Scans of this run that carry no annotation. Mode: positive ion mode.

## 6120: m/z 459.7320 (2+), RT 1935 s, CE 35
451.471 17
450.815 100
441.943 40
432.982 52
418.005 40

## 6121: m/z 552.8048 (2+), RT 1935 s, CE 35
862.520 10
861.448 100
843.479 28
699.474 12
681.438 4
665.475 7
654.440 10
543.788 4
471.841 21
462.846 26
440.238 5
244.170 30

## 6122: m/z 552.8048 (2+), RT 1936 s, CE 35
862.529 34
861.483 100
844.534 8
843.459 24
699.420 11
681.526 6
665.471 8
543.779 14
540.428 5
534.964 7
472.007 35
463.032 20
440.291 7
244.152 46

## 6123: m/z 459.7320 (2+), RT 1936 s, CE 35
451.940 6
450.962 100
441.970 27
432.979 33
418.522 8
417.855 19
378.920 5

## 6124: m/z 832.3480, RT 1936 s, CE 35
819.739 6
817.867 7
814.387 77
796.398 40
795.676 15
774.413 6
760.375 4
740.179 10
616.326 100
586.460 17
508.389 8
475.313 10

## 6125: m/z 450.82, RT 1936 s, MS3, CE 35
441.979 25
433.452 14
432.838 100
418.049 92
378.912 5

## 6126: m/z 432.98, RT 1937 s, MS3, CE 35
423.972 100
401.029 5
375.886 5
375.194 19
350.306 7
263.157 39

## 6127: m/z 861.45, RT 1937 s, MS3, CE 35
843.479 100
825.512 16
681.433 8
645.515 77
627.583 7
615.552 48

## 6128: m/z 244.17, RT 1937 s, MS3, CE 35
226.940 83
146.962 100
130.043 6

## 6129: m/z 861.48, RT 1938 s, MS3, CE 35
843.495 100
825.110 5
807.511 4
663.759 6
645.434 70
627.807 4
615.430 68
490.367 4
248.652 4

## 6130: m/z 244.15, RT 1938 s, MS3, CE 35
227.141 87
226.090 4
147.048 100
129.892 26

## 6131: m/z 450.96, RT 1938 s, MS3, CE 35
441.844 15
432.984 100
424.046 6
418.012 67
378.923 9
263.186 4

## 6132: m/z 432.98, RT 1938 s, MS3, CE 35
425.227 4
424.453 62
423.836 97
415.608 19
409.651 8
401.258 7
375.774 27
375.161 25
359.646 20
350.332 11
288.694 6
264.223 40
263.178 100

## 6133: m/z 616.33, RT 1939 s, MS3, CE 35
598.424 100
580.510 9
553.866 9
511.302 37
493.282 39
489.228 7
465.596 5
383.821 7
364.405 15
277.310 4
237.045 8

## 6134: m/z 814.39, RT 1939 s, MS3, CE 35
796.432 69
778.392 6
616.254 100
598.366 7
586.701 21
584.818 4
511.357 4
508.415 16

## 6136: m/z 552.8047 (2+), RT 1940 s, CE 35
862.559 9
861.521 100
843.508 23
699.451 13
681.522 4
665.399 8
543.698 6
534.836 8
471.755 19
462.933 21
440.351 6
244.152 34

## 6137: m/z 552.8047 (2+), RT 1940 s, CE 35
862.537 35
861.544 100
844.542 9
843.445 21
699.437 8
665.380 6
645.503 4
544.167 11
535.092 9
472.147 25
462.960 17
444.881 5
440.342 5
244.119 37

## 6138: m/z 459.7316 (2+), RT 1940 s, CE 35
450.924 100
441.998 34
432.952 35
417.934 29
384.964 5

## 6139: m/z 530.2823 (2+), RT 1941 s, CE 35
817.570 31
816.508 100
799.471 5
798.687 5
704.403 5
703.477 5
695.210 11
616.483 6
521.517 11
519.289 4
512.672 8
511.919 6
502.337 11
457.127 6
448.525 4
400.414 4
357.233 4
244.184 35

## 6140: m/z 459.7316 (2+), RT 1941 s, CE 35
450.967 100
441.933 33
432.964 29
417.969 25

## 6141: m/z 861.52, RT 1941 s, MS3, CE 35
843.488 100
833.624 4
825.328 28
807.478 5
683.580 5
681.448 9
645.546 84
629.483 5
627.522 11
616.025 5
615.421 67
537.478 4
449.322 5
435.425 6
388.189 5
323.519 6

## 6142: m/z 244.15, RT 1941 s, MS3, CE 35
227.078 91
226.097 9
146.989 100
129.899 17

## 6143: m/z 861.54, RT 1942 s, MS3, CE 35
843.580 100
825.463 16
681.558 21
663.589 9
645.524 78
627.461 5
615.413 39
537.542 9

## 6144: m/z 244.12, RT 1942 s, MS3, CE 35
227.194 74
226.475 9
146.992 100
129.964 11

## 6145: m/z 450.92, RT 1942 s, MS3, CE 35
441.912 22
433.976 6
432.957 100
418.423 11
417.813 37

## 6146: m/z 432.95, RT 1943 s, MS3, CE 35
423.950 100
414.968 4
409.846 12
400.893 5
375.282 12
369.382 5
359.348 19
352.339 7
350.982 8
350.247 9
264.325 11
263.148 65

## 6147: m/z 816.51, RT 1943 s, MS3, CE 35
799.582 66
798.564 100
788.542 12
781.522 10
780.734 7
616.443 8

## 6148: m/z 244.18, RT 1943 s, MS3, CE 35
227.033 27
146.935 100

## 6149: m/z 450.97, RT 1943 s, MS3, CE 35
441.942 18
432.913 100
417.987 58

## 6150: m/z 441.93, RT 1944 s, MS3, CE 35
433.004 100
423.904 7
417.986 80
375.167 5
360.620 4
263.164 4

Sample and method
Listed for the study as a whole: food metagenome, blank sample
Acquired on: LTQ-FT (Thermo Fisher Scientific)
Run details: food: Lactic acid bacteria beverages; organism: food metagenome
Dataset: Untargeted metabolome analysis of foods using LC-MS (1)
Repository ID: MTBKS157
